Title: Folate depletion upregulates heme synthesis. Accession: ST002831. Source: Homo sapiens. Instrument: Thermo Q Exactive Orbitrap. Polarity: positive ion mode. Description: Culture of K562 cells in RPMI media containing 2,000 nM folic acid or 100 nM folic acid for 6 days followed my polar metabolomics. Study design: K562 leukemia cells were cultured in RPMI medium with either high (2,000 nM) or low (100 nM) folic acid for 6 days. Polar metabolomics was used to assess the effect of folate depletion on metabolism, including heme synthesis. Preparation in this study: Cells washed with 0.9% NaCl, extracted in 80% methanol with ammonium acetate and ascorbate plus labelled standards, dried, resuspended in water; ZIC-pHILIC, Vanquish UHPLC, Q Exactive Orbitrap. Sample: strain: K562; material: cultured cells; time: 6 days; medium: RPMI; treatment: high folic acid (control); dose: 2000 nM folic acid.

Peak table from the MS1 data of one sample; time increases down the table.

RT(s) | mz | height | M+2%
288 | 806.570 | 1.8e5 | -
288 | 235.093 | 1.7e5 | -
288 | 325.122 | 1.7e5 | -
288 | 91.054 | 1.6e5 | -
290 | 149.060 | 1.5e6 | -
290 | 131.049 | 1.0e6 | -
290 | 206.049 | 9.9e5 | -
290 | 275.088 | 8.9e5 | -
290 | 118.065 | 7.2e5 | -
290 | 206.103 | 7.0e5 | -
290 | 175.111 | 6.3e5 | -
290 | 107.049 | 4.4e5 | -
290 | 167.084 | 3.4e5 | -
290 | 121.078 | 3.2e5 | -
290 | 111.081 | 2.9e5 | -
290 | 201.079 | 2.8e5 | -
290 | 231.061 | 2.7e5 | -
290 | 184.061 | 2.5e5 | -
290 | 190.087 | 2.3e5 | -
290 | 327.082 | 2.2e5 | -
290 | 154.098 | 2.1e5 | -
290 | 329.098 | 2.0e5 | -
290 | 166.029 | 2.0e5 | -
290 | 334.077 | 1.9e5 | -
290 | 229.046 | 1.9e5 | -
290 | 95.061 | 1.6e5 | -
290 | 273.072 | 1.5e5 | -
290 | 374.109 | 1.4e5 | -
290 | 249.108 | 1.4e5 | -
293 | 114.055 | 5.1e5 | -
293 | 128.102 | 4.4e5 | -
293 | 188.038 | 3.9e5 | -
293 | 259.056 | 3.7e5 | -
293 | 166.077 | 2.6e5 | -
293 | 120.117 | 1.5e5 | -
293 | 176.056 | 1.4e5 | -
295 | 156.066 | 1.5e6 | -
295 | 326.098 | 1.5e6 | -
295 | 127.050 | 1.1e6 | -
295 | 143.045 | 1.0e6 | -
295 | 222.061 | 4.9e5 | -
295 | 212.103 | 4.2e5 | -
295 | 120.086 | 4.0e5 | -
295 | 134.081 | 3.6e5 | -
295 | 178.050 | 3.6e5 | -
295 | 365.096 | 2.7e5 | -
295 | 243.062 | 2.2e5 | -
295 | 783.572 | 2.1e5 | -
295 | 183.040 | 2.0e5 | -
295 | 350.109 | 1.8e5 | -
295 | 745.594 | 1.7e5 | -
295 | 86.060 | 1.4e5 | -
295 | 336.129 | 1.4e5 | -
295 | 161.092 | 1.4e5 | -
295 | 263.088 | 1.3e5 | -
295 | 304.103 | 1.0e5 | -
297 | 196.061 | 6.9e5 | -
297 | 255.050 | 3.9e5 | -
297 | 264.048 | 2.9e5 | -
297 | 224.103 | 2.0e5 | -
297 | 179.046 | 1.9e5 | -
297 | 128.071 | 1.7e5 | -
297 | 219.134 | 1.6e5 | -
297 | 316.066 | 1.6e5 | -
297 | 257.113 | 1.4e5 | -
297 | 346.161 | 1.3e5 | -
297 | 258.108 | 1.2e5 | -
297 | 109.040 | 1.1e5 | -
297 | 236.077 | 1.0e5 | -
297 | 178.123 | 1.0e5 | -
299 | 366.140 | 4.6e5 | -
299 | 304.139 | 2.0e5 | -
299 | 242.085 | 1.7e5 | -
299 | 178.071 | 1.0e5 | -
301 | 206.066 | 2.0e5 | -
303 | 241.082 | 1.7e6 | -
303 | 238.092 | 9.4e5 | -
303 | 125.035 | 7.8e5 | -
303 | 282.118 | 7.0e5 | -
303 | 365.083 | 6.5e5 | -
303 | 165.019 | 5.6e5 | -
303 | 318.082 | 5.6e5 | -
303 | 305.098 | 4.7e5 | -
303 | 240.098 | 4.0e5 | -
303 | 209.056 | 3.7e5 | -
303 | 160.061 | 3.4e5 | -
303 | 208.065 | 2.9e5 | -
303 | 255.098 | 2.9e5 | -
303 | 180.030 | 2.1e5 | -
303 | 259.045 | 2.0e5 | -
303 | 509.061 | 1.8e5 | -
303 | 224.067 | 1.8e5 | -
303 | 232.101 | 1.6e5 | -
303 | 244.043 | 1.6e5 | -
303 | 350.156 | 1.5e5 | -
303 | 88.076 | 1.5e5 | -
303 | 416.082 | 1.5e5 | -
303 | 210.064 | 1.4e5 | -
303 | 290.135 | 1.3e5 | -
303 | 446.130 | 1.2e5 | -
303 | 279.159 | 1.2e5 | -
303 | 281.125 | 1.1e5 | -
306 | 227.103 | 1.7e6 | -
306 | 183.029 | 1.4e6 | -
306 | 261.108 | 1.1e6 | -
306 | 407.130 | 6.5e5 | -
306 | 248.014 | 5.7e5 | -
306 | 379.099 | 4.8e5 | -
306 | 266.025 | 4.3e5 | -
306 | 357.046 | 4.2e5 | -
306 | 181.037 | 2.7e5 | -
306 | 172.024 | 2.6e5 | -
306 | 344.061 | 2.4e5 | -
306 | 201.078 | 2.3e5 | -
306 | 215.055 | 2.3e5 | -
306 | 116.034 | 2.3e5 | -
306 | 328.066 | 2.3e5 | -
306 | 305.061 | 2.2e5 | -
306 | 225.087 | 2.2e5 | -
306 | 233.077 | 1.8e5 | -
306 | 281.063 | 1.8e5 | -
306 | 312.119 | 1.4e5 | -
306 | 315.119 | 1.4e5 | -
306 | 329.115 | 1.4e5 | -
306 | 286.092 | 1.3e5 | -
306 | 209.154 | 1.3e5 | -
306 | 201.124 | 1.2e5 | -
306 | 340.065 | 1.1e5 | -
308 | 374.072 | 6.3e5 | -
308 | 362.072 | 3.9e5 | -
308 | 139.062 | 2.9e5 | -
308 | 384.054 | 2.6e5 | -
308 | 103.039 | 2.4e5 | -
308 | 324.093 | 2.3e5 | -
308 | 330.060 | 1.6e5 | -
308 | 249.108 | 1.5e5 | -
308 | 363.140 | 1.5e5 | -
308 | 225.064 | 1.3e5 | -
308 | 159.048 | 1.2e5 | -
308 | 266.087 | 1.1e5 | -
310 | 112.051 | 1.3e6 | -
310 | 402.103 | 8.8e5 | -
310 | 284.197 | 5.2e5 | -
310 | 374.109 | 3.4e5 | -
310 | 147.077 | 2.6e5 | -
310 | 284.124 | 2.6e5 | -
310 | 167.082 | 2.2e5 | -
310 | 288.083 | 2.0e5 | -
310 | 168.066 | 1.8e5 | -
310 | 373.125 | 1.7e5 | -
310 | 379.028 | 1.7e5 | -
310 | 228.106 | 1.6e5 | -
310 | 310.113 | 1.3e5 | -
310 | 347.109 | 1.3e5 | -
310 | 338.342 | 1.2e5 | -
310 | 75.100 | 1.2e5 | -
310 | 155.107 | 1.0e5 | -
312 | 142.063 | 8.5e5 | -
312 | 319.114 | 5.1e5 | -
312 | 309.072 | 4.5e5 | -
312 | 137.046 | 4.0e5 | -
312 | 282.109 | 1.8e5 | -
312 | 302.135 | 1.2e5 | -
312 | 286.104 | 1.2e5 | -
312 | 313.103 | 1.1e5 | -
314 | 232.082 | 4.5e5 | -
314 | 256.093 | 4.0e5 | -
314 | 297.129 | 3.8e5 | -
314 | 184.108 | 3.7e5 | -
314 | 152.071 | 3.4e5 | -
314 | 200.165 | 1.8e5 | -
314 | 284.077 | 1.6e5 | -
314 | 163.133 | 1.6e5 | -
314 | 203.067 | 1.5e5 | -
314 | 331.114 | 1.5e5 | -
314 | 343.076 | 1.4e5 | -
314 | 663.455 | 1.3e5 | -
314 | 381.151 | 1.3e5 | -
316 | 252.072 | 1.3e6 | -
316 | 226.119 | 1.1e6 | -
316 | 200.176 | 6.7e5 | -
316 | 362.086 | 4.0e5 | -
316 | 318.101 | 3.8e5 | -
316 | 434.093 | 3.8e5 | -
316 | 250.140 | 3.7e5 | -
316 | 140.082 | 2.8e5 | -
316 | 199.089 | 2.3e5 | -
316 | 283.045 | 2.1e5 | -
316 | 173.082 | 1.8e5 | -
316 | 95.061 | 1.7e5 | -
316 | 430.120 | 1.6e5 | -
316 | 316.103 | 1.6e5 | -
316 | 174.059 | 1.6e5 | -
316 | 218.114 | 1.5e5 | -
316 | 173.153 | 1.3e5 | -
316 | 198.088 | 1.2e5 | -
319 | 218.066 | 7.7e5 | -
319 | 137.071 | 6.8e5 | -
319 | 202.071 | 5.7e5 | -
319 | 174.090 | 4.6e5 | -
